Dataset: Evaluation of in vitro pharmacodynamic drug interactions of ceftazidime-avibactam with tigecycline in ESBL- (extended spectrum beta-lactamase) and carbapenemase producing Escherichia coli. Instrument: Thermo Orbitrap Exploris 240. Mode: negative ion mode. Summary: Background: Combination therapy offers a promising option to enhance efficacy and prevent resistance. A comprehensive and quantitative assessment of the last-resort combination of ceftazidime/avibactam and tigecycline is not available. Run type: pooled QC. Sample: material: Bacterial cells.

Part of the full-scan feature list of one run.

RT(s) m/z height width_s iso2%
462 218.9222 9.1e4 18 -
462 196.8114 9.1e4 11 -
463 194.9060 3.7e5 11 -
463 155.0019 2.7e5 11 -
463 158.9091 1.4e5 11 -
463 263.8895 1.0e5 7 -
463 191.8586 8.8e4 6 -
463 168.8392 3.2e5 11 -
463 159.9057 2.1e5 9 -
464 141.0171 8.9e5 5 -
464 174.8395 1.4e5 13 -
465 173.8314 1.1e6 5 -
465 157.9084 8.4e5 11 -
465 300.9681 1.5e5 7 -
465 242.9666 1.4e5 11 -
465 166.8362 1.1e6 14 -
465 155.9113 9.6e5 3 -
465 166.8368 6.8e5 5 -
465 276.9780 3.4e5 7 -
465 168.8417 1.3e5 11 -
466 314.9056 1.7e5 6 -
467 144.8699 1.0e5 18 -
467 257.9249 9.4e4 14 -
468 117.0195 1.5e6 3 -
468 329.9228 1.7e5 7 -
468 128.0355 1.6e6 10 -
468 275.9354 9.1e4 13 -
469 133.0522 2.3e5 5 -
471 173.0820 2.8e5 9 -
471 70.9462 2.2e5 8 -
471 72.9432 1.5e5 8 -
471 159.0665 1.4e5 10 -
471 142.9731 8.9e4 11 -
471 140.9760 8.7e4 11 -
471 145.0508 3.5e5 9 -
471 112.9994 1.6e5 14 -
471 99.0089 8.9e4 12 -
472 60.0174 5.9e5 2 -
472 131.0351 3.5e5 9 -
472 187.0977 2.6e5 9 -
472 201.1133 8.5e4 9 -
473 112.9857 9.5e5 6 -
473 162.9826 1.6e5 14 -
473 83.0251 9.8e5 10 -
473 75.0088 6.8e5 9 -
473 198.9545 6.2e5 14 -
473 116.0355 2.2e5 11 8
473 197.9581 1.5e5 13 -
474 88.0041 1.7e5 16 -
474 68.9958 1.1e5 16 -
475 169.8337 1.1e5 6 -
475 102.0198 1.1e5 11 -
476 258.9211 3.4e5 16 -
476 276.9317 3.0e5 14 -
476 252.9417 2.1e5 17 -
476 98.0248 1.3e5 36 -
476 155.9113 5.8e5 4 -
476 330.9191 5.8e5 7 43
477 94.9251 7.3e5 4 -
477 312.9085 4.0e5 7 -
477 250.9817 1.8e5 7 -
477 311.9122 1.1e5 7 -
478 92.9281 1.1e6 14 -
478 208.9347 9.8e5 6 -
478 210.9317 4.3e5 6 -
478 276.9780 2.7e5 6 -
478 286.9121 2.2e5 6 -
478 167.8346 2.0e5 7 -
478 187.0726 1.8e5 3 -
478 66.0098 1.2e5 4 -
478 300.9681 1.2e5 7 -
478 278.9750 1.1e5 6 -
478 288.9090 1.0e5 6 -
479 89.0245 1.7e6 19 -
479 155.9113 1.2e6 3 -
479 157.9084 1.0e6 4 24
479 166.8351 9.9e5 6 -
479 166.8368 7.4e5 6 -
479 165.8375 5.5e5 6 -
479 158.8469 4.0e5 6 -
479 194.9060 3.7e5 4 -
479 115.0402 1.5e5 54 -
479 146.0460 9.7e4 6 -
479 186.9248 9.4e4 3 -
479 119.0351 8.5e4 80 -
480 182.9302 2.0e6 4 41
480 134.8948 1.7e6 4 -
480 176.8262 1.6e6 4 -
480 136.8633 1.2e6 8 -
480 134.8663 1.1e6 7 -
480 136.8918 5.4e5 6 -
480 189.8616 2.6e5 3 -
480 135.8949 2.3e5 6 -
480 191.8587 1.5e5 2 -
480 119.9471 1.4e5 4 -
480 178.8232 1.4e5 4 -
480 218.9222 1.0e5 7 -
480 209.9491 2.0e6 3 -
480 259.8162 1.2e6 3 -
480 223.7985 1.1e6 3 -
480 108.9021 9.5e5 4 -
480 201.8021 8.8e5 4 -
480 221.8006 8.7e5 3 -
480 153.8688 6.7e5 4 -
480 110.8991 5.9e5 4 -
480 261.8925 5.6e5 3 -
480 167.8368 5.5e5 4 87
480 225.7960 4.9e5 4 -
480 155.8658 4.0e5 4 -
480 219.8455 3.8e5 3 -
480 263.8895 3.8e5 3 -
480 299.8661 3.0e5 3 -
480 87.0088 2.9e5 38 -
480 221.8425 2.3e5 3 -
480 365.8959 2.0e5 3 -
480 332.6970 1.7e5 3 -
480 253.8269 1.5e5 3 -
480 227.7937 1.3e5 4 -
480 187.8611 1.3e5 3 -
480 334.6942 1.2e5 3 -
480 316.7230 1.2e5 3 -
480 216.9252 1.0e5 7 -
480 134.0474 9.5e4 27 -
480 318.7202 9.2e4 3 -
480 112.8962 8.8e4 5 -
480 163.9084 8.6e4 4 -
481 297.8693 3.4e5 3 -
481 125.9005 3.0e5 6 -
481 155.0019 2.8e5 7 -
481 258.7642 1.1e5 3 -
481 118.9697 9.1e4 7 -
481 127.8975 9.0e4 6 -
481 123.9022 6.5e5 7 -
481 116.9726 2.3e5 9 -
481 129.0559 1.9e5 62 -
481 101.0245 1.6e5 39 -
481 125.8991 1.4e5 8 -
481 102.0561 1.4e5 9 -
481 155.8743 1.1e5 2 -
482 180.9237 3.6e5 2 -
482 112.9226 1.1e5 16 -
482 106.0412 1.0e5 34 -
482 231.0356 9.1e4 2 -
483 83.0251 8.3e5 15 -
483 156.9124 2.6e5 22 -
483 244.9654 1.3e5 47 -
483 404.8309 1.2e5 6 -
483 304.8560 1.2e5 6 -
483 500.8101 9.0e4 6 -
483 61.9884 1.4e6 2 -
483 156.9626 1.3e5 2 -
483 402.8336 1.2e5 4 -
484 314.8849 1.7e5 7 -
484 142.0204 1.3e5 9 -
484 156.9835 1.0e5 6 -
484 130.0875 9.9e4 41 -
485 622.8311 2.8e5 6 75
485 118.9309 2.0e5 7 -
485 143.9786 1.9e5 9 -
485 128.9597 1.6e5 8 -
485 332.8961 9.1e4 7 -
485 608.8156 9.1e4 8 -
485 414.8597 8.9e4 7 -
485 328.9006 1.0e6 7 52
485 426.8778 9.4e5 6 61
485 230.9234 2.1e5 7 -
485 722.8057 1.6e5 5 -
485 412.8623 1.4e5 8 -
485 171.1029 1.1e5 54 -
485 818.7848 9.3e4 6 -
486 338.9295 1.7e6 6 20
486 436.9066 1.4e6 6 31
486 646.8755 1.4e6 6 44
486 524.8545 5.5e5 6 60
486 336.9712 5.0e5 11 -
486 744.8525 4.9e5 4 47
486 434.9483 4.9e5 9 25
486 144.9735 4.9e5 8 -
486 240.9523 4.2e5 8 -
486 632.8598 4.1e5 6 39
486 454.9179 2.4e5 6 -
486 159.9654 2.1e5 12 -
486 720.8077 1.6e5 7 -
486 552.8943 1.5e5 5 -
486 420.9328 1.4e5 9 -
486 430.8729 1.2e5 6 -
486 510.8389 1.2e5 7 -
486 650.8713 9.3e4 6 -
486 512.8365 8.8e4 5 -
486 534.8832 7.7e5 6 36
486 356.9416 1.8e5 6 -
486 730.8367 1.8e5 6 -
486 842.8287 1.6e5 4 -
486 630.9017 1.4e5 7 47
486 422.8911 1.3e5 7 -
486 528.8498 1.1e5 6 -
486 844.8273 1.0e5 4 -
486 453.8968 9.4e4 7 -
486 732.8348 8.6e4 4 -
487 532.9250 2.5e5 8 -
487 324.9138 9.8e4 7 -
488 299.0025 9.0e4 13 -
488 156.9955 3.8e5 5 -
488 238.9940 2.8e5 11 -
488 157.0184 2.7e5 4 -
488 156.9969 2.0e5 9 -
488 158.9107 9.9e4 9 -
489 322.9555 8.7e4 11 -
490 61.0181 2.1e6 6 -
490 89.0245 1.2e6 3 -
490 240.9698 4.0e5 45 -
490 147.9467 1.1e5 7 -
491 179.0383 1.3e5 8 -
491 61.0182 2.0e6 3 -
491 234.9759 3.3e5 48 -
491 221.0308 2.8e5 5 8
491 352.2134 9.7e4 13 -
492 585.3433 2.9e5 12 7
493 61.9884 1.1e6 3 -
493 247.8431 8.3e4 10 -
493 89.0245 1.1e6 7 -
495 61.0181 2.0e6 13 -
495 123.9022 8.8e5 9 -
495 61.9884 1.4e6 4 -
496 127.0014 3.9e5 13 -
496 236.9714 1.2e5 49 -
496 232.9755 9.0e4 49 -
496 221.8006 9.3e5 4 -
496 242.9666 2.0e5 47 -
497 61.0181 1.9e6 4 -
497 75.0088 2.3e5 3 -
497 65.0146 1.4e5 51 -
498 89.0245 1.1e6 7 -
498 201.0257 4.1e5 50 -
498 85.9997 9.5e4 37 -
498 105.9895 8.8e4 35 -
500 75.0088 2.5e5 12 -
501 162.9401 3.7e5 17 -
501 227.7938 1.9e5 24 -
502 180.9237 6.4e5 21 -
503 61.9884 2.1e6 4 -
503 155.8743 1.3e5 26 -
503 136.8634 6.3e5 12 -
503 217.0032 5.5e5 41 -
504 134.8652 1.3e6 12 -
506 89.0245 1.1e6 9 -
506 223.7984 1.7e6 23 -
506 142.9754 4.3e5 7 -
507 61.0181 1.9e6 3 -
507 146.9661 1.2e6 6 -
507 182.9216 2.6e5 20 -
508 136.8633 6.6e5 5 -
508 184.9189 9.0e4 22 -
508 83.0251 5.5e5 4 -
509 61.0181 1.9e6 4 -
509 221.8007 1.2e6 21 -
509 225.7960 8.1e5 23 -
510 163.9084 1.1e5 4 -
510 73.0296 2.6e5 4 -
511 146.9661 1.2e6 4 -
511 112.9857 3.9e5 12 -
511 119.9471 1.2e5 16 -
512 136.8633 6.1e5 5 -
513 75.0088 2.1e5 16 -
514 61.0181 1.9e6 3 -
515 179.0383 9.5e4 7 -
516 123.9022 8.7e5 16 -
516 142.9754 3.1e5 18 -
516 214.8331 1.4e5 32 -
516 121.0296 1.3e5 52 -
518 61.0181 1.9e6 5 -
518 83.0252 5.1e5 8 -
518 212.8349 1.5e5 33 -
518 89.0245 9.5e5 3 -
518 208.9348 1.1e5 16 -
518 179.0383 9.6e4 4 -
519 173.8314 9.1e4 6 -
520 123.9022 1.0e6 6 39
520 89.0245 9.7e5 4 -
520 136.8634 8.7e5 11 -
520 174.8290 3.4e5 9 -
520 174.8273 1.6e5 9 -
520 127.8975 1.4e5 37 -
520 61.0181 1.8e6 2 -
520 112.9857 3.5e5 4 -
521 138.8603 1.6e5 27 -
521 241.2175 9.6e4 51 -
521 125.8993 2.4e5 37 -
521 172.8322 2.0e5 11 -
523 61.0181 1.8e6 3 -
523 176.8263 1.5e5 7 -
523 168.8364 1.5e6 9 -
523 155.0019 3.0e5 16 -
523 197.8524 1.2e5 9 -
523 179.0383 1.0e5 4 -
524 89.0245 9.2e5 8 -
524 174.8292 4.3e5 4 -
524 134.8948 3.6e5 7 -
524 167.8369 1.3e5 6 -
524 169.8338 1.1e5 9 -
524 116.9287 1.1e5 13 -
524 136.8918 1.1e5 6 -
524 195.8554 1.0e5 9 -
525 194.9060 8.7e4 8 -
526 123.9022 1.0e6 5 -
526 180.9238 4.7e5 3 -
526 119.9472 2.2e5 9 -
526 182.9217 2.2e5 3 -
526 121.9442 8.5e4 4 -
527 83.0252 6.0e5 6 -
527 244.0553 1.7e5 2 -
527 221.0308 1.9e6 2 -
527 159.0777 7.5e5 3 -
527 179.0382 4.0e5 2 -
527 85.0296 3.1e5 2 -
527 585.3433 2.7e5 2 -
527 352.2136 1.9e5 2 -
527 299.0066 9.0e4 2 -
528 320.9972 5.6e5 4 -
528 156.9124 2.6e5 3 -
528 388.9850 2.0e5 2 -
528 470.9877 1.4e5 2 -
528 61.2263 1.1e6 3 -
528 403.0006 9.3e5 4 -
528 485.0035 8.7e5 5 -
528 567.0062 7.1e5 3 -
528 649.0090 5.3e5 21 -
528 446.9823 4.8e5 12 -
528 390.0009 1.8e5 2 -
529 118.9697 7.0e5 8 -
529 141.0113 5.7e5 4 -
529 112.9858 5.4e5 14 -
529 76.2564 2.5e5 3 -
530 526.9880 1.2e6 9 -
530 790.0330 8.6e5 3 -
530 865.0280 8.0e5 12 -
530 528.9848 3.8e5 6 -
530 158.9393 3.3e5 6 -
530 70.3380 1.4e6 11 -
530 444.9852 1.2e6 13 -
530 280.9787 1.1e6 6 -
530 879.5463 9.2e5 9 -
530 223.0129 5.4e5 4 -
530 605.0038 5.1e5 12 -
530 554.0398 4.7e5 9 -
530 772.9962 2.3e5 4 -
530 826.0177 2.0e5 3 -
531 783.0251 1.7e6 11 -
531 362.9823 1.5e6 11 31
531 872.0359 1.1e6 6 -
531 608.9906 9.5e5 8 -
531 797.5428 9.4e5 8 -
531 358.9953 9.4e5 9 -
531 440.9985 7.8e5 5 -
531 276.9919 6.1e5 9 -
531 79.4495 6.1e5 9 -
531 76.2565 4.1e5 9 -
531 749.0314 4.0e5 10 -
531 198.9757 2.3e5 5 -
531 832.0374 2.2e5 4 -
532 756.0394 1.4e6 8 -
532 96.7575 5.0e5 4 -
532 831.5365 5.0e5 9 -
532 687.0063 3.6e5 10 -
532 348.9669 2.5e5 8 -
532 117.2577 2.2e5 6 -
532 88.5611 2.1e5 4 -
532 702.0255 9.7e5 11 -
532 872.5374 5.4e5 9 -
532 690.9934 3.9e5 8 -
532 809.0220 2.9e5 11 -
532 70.4495 2.0e5 5 -
533 82.0029 2.4e5 10 -
533 656.9967 2.1e5 19 -
533 838.5442 1.8e6 9 -
533 469.0075 8.7e5 13 -
533 799.0463 6.8e5 12 -
533 457.0184 5.4e5 9 -
533 386.9203 5.3e5 10 -
533 468.8899 3.4e5 13 -
533 469.0575 3.1e5 6 -
534 305.0323 7.5e5 13 -
534 523.0012 7.1e5 13 -
534 117.2585 3.4e5 7 -
534 223.0652 2.1e5 14 -
535 831.0346 1.1e6 9 -
535 158.9392 3.2e5 11 -
535 305.0380 5.9e5 13 -
536 401.0420 2.0e5 5 -
536 873.0394 1.7e5 8 -
536 445.9888 1.6e5 5 -
537 304.9495 5.6e5 16 -
537 180.9569 2.5e5 4 -
537 703.0272 2.1e5 7 -
537 223.0128 4.6e5 2 -
537 141.0063 4.0e5 9 -
537 305.0937 3.8e5 11 -
537 141.0262 3.6e5 6 -
537 282.9757 3.0e5 15 -
537 574.9938 1.9e5 12 -
